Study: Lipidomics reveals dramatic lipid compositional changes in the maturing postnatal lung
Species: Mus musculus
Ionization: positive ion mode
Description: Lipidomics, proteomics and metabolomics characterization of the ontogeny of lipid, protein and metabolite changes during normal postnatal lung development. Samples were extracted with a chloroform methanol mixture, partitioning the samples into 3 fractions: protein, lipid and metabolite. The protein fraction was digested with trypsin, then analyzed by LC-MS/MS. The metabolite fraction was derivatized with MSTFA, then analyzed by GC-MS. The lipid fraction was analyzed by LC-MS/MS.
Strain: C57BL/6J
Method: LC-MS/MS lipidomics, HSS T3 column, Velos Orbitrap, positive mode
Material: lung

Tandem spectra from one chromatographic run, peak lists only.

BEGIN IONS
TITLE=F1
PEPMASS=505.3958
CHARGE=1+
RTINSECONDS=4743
487.3077 999
488.4291 728
445.3670 299
281.0677 220
429.3589 211
411.2678 193
471.2617 189
447.3137 189
417.2007 187
449.5071 174
END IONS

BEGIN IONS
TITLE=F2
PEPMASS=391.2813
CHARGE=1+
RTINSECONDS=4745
279.0900 999
148.9448 926
113.0899 320
166.9513 217
260.9579 169
373.3229 123
71.0704 116
333.2165 36
294.3561 35
374.2029 35
END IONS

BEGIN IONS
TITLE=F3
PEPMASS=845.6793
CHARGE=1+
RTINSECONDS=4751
184.0012 999
185.0063 145
827.7948 142
828.7554 85
524.5458 24
786.5896 22
661.0122 22
787.6224 20
548.7717 20
523.4722 18
END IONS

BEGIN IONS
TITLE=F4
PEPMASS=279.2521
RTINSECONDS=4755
164.1424 999
124.1115 851
236.2106 573
279.2551 522
222.1953 467
207.1842 464
150.1268 386
138.1270 366
139.1222 326
153.1377 295
END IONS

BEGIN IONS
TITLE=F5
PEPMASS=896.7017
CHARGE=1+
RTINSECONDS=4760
879.8179 999
551.4893 780
183.9952 417
623.5300 270
599.5071 248
575.5017 182
577.6215 117
861.8042 101
597.4922 94
838.6067 90
END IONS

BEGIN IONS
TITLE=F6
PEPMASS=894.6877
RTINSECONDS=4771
835.7151 999
877.7355 776
183.9947 615
549.4713 552
876.6044 326
575.5375 268
621.4363 254
597.5610 235
809.6869 221
599.3993 203
END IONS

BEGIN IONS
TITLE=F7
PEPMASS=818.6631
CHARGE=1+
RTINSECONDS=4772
184.0024 999
185.0186 226
761.6481 171
801.7020 143
602.6046 143
802.7739 123
678.5012 101
520.6295 84
776.5442 75
664.6501 73
END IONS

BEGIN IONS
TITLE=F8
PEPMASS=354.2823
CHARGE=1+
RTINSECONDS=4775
103.0389 999
175.0569 657
337.1887 313
336.2395 74
119.1133 10
END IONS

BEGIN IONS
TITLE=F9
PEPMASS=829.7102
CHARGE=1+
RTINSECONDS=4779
183.9841 999
811.7800 245
770.6130 112
688.6868 61
771.5867 52
589.6191 27
769.8721 27
646.6196 23
813.0399 15
725.5077 14
END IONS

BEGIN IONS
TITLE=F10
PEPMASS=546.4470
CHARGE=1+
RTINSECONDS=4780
529.3678 999
447.3048 613
528.3933 509
488.3747 198
530.2158 111
511.3448 78
470.3134 77
510.3689 73
487.1306 56
461.1910 55
END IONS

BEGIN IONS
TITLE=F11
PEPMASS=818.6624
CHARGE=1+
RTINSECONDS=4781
184.0080 999
800.7323 111
184.9320 102
677.6235 91
760.6998 91
601.5732 89
801.7612 83
759.6526 48
775.6024 47
521.5900 41
END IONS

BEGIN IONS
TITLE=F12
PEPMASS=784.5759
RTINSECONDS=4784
184.0916 999
725.5688 605
726.5790 292
766.6802 146
643.6366 124
601.5763 121
724.6655 88
185.0775 86
767.8411 66
727.4071 36
END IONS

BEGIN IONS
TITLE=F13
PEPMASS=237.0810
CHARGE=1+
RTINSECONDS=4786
196.0381 999
116.9674 607
195.0347 492
117.9707 257
184.0701 72
178.1214 66
134.9776 62
152.9908 33
135.9980 22
END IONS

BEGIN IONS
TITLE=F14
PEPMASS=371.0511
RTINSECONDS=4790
328.9964 999
355.0825 555
353.2134 550
259.2019 397
194.9374 332
241.1826 147
354.2415 135
311.0662 121
147.0097 120
294.9471 116
END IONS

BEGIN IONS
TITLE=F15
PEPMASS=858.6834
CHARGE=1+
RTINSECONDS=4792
184.0303 999
799.4604 343
840.6738 293
717.7799 168
800.6271 106
841.6437 55
184.9834 45
504.4733 37
594.5860 35
601.6163 34
END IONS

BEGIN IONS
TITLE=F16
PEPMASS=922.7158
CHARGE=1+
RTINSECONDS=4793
577.5532 999
905.7931 936
837.8182 644
649.6044 291
601.6300 269
575.5555 249
625.5856 213
623.5471 192
576.5824 94
904.8490 77
END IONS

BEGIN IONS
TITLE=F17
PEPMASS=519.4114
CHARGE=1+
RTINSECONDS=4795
501.5090 999
502.4645 334
461.1892 190
459.1250 179
473.3307 149
325.1547 137
460.0275 137
443.3012 105
255.1566 104
445.3115 103
END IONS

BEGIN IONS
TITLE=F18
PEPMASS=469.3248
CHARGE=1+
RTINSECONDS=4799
469.3243 999
451.3062 150
329.2005 92
452.2895 52
409.1729 44
411.2774 28
285.3143 23
339.0392 17
330.2287 16
461.0402 14
END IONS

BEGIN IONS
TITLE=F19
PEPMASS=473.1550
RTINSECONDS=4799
195.0347 999
116.9674 287
237.0815 248
361.1537 169
417.2163 165
103.0749 73
305.0902 41
167.1527 34
123.0794 27
469.3206 26
END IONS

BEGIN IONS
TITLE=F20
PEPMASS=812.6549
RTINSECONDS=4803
184.0011 999
753.5801 219
794.6617 213
671.5969 147
185.0369 122
754.6082 103
728.6001 57
769.6527 55
627.6221 54
618.0623 43
END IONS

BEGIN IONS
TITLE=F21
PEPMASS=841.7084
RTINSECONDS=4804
184.0204 999
782.6255 540
756.6721 518
823.7244 323
783.6038 105
656.6813 96
824.7915 82
184.8709 64
700.7091 45
658.7001 39
END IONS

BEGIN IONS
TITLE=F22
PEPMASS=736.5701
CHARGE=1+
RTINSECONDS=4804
184.0722 999
185.0756 248
186.0764 113
124.9991 30
END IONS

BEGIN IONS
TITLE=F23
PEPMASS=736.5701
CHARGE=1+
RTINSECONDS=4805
183.9972 999
184.9697 224
718.6539 139
185.9731 107
519.5597 105
719.5852 77
439.3526 70
701.6122 69
663.4430 61
547.5502 48
END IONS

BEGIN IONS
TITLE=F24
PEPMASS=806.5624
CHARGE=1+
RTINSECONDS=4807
184.0064 999
748.5380 925
682.6729 917
747.4839 637
665.6503 207
788.7659 160
683.6577 155
789.7192 122
746.6183 114
788.1622 112
END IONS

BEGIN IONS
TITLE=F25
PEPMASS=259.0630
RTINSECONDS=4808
241.1623 999
242.2068 972
217.1709 886
216.2017 654
199.1379 453
227.2494 263
157.0284 215
212.0729 213
97.0984 203
175.1175 194
END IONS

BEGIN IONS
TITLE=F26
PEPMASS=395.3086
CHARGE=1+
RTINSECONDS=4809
377.2618 999
335.2748 273
378.2873 178
359.2753 147
307.1982 146
321.3399 136
337.2407 96
249.2311 90
151.0557 87
323.3122 87
END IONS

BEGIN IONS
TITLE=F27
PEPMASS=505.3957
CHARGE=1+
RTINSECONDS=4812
487.5039 999
445.3312 302
447.2923 293
488.3160 225
486.9021 117
461.2102 104
411.3873 100
351.3788 97
429.3112 96
489.7125 91
END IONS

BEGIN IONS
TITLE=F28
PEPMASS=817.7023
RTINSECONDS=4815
184.0114 999
799.7476 209
185.0167 144
186.0280 46
775.5298 43
800.7195 35
676.7461 31
677.6812 27
758.3744 27
759.6362 18
END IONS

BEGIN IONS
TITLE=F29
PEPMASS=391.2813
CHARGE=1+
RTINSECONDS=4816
279.0866 999
148.9340 930
113.0531 340
167.0028 254
261.1061 150
373.2903 105
374.2706 44
331.2387 40
391.2846 25
233.1252 23
END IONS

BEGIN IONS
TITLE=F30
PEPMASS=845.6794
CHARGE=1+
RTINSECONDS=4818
184.0091 999
184.9981 199
827.7606 197
828.8251 49
785.7938 25
704.7736 21
600.5209 17
660.8069 17
810.7904 16
548.6138 15
END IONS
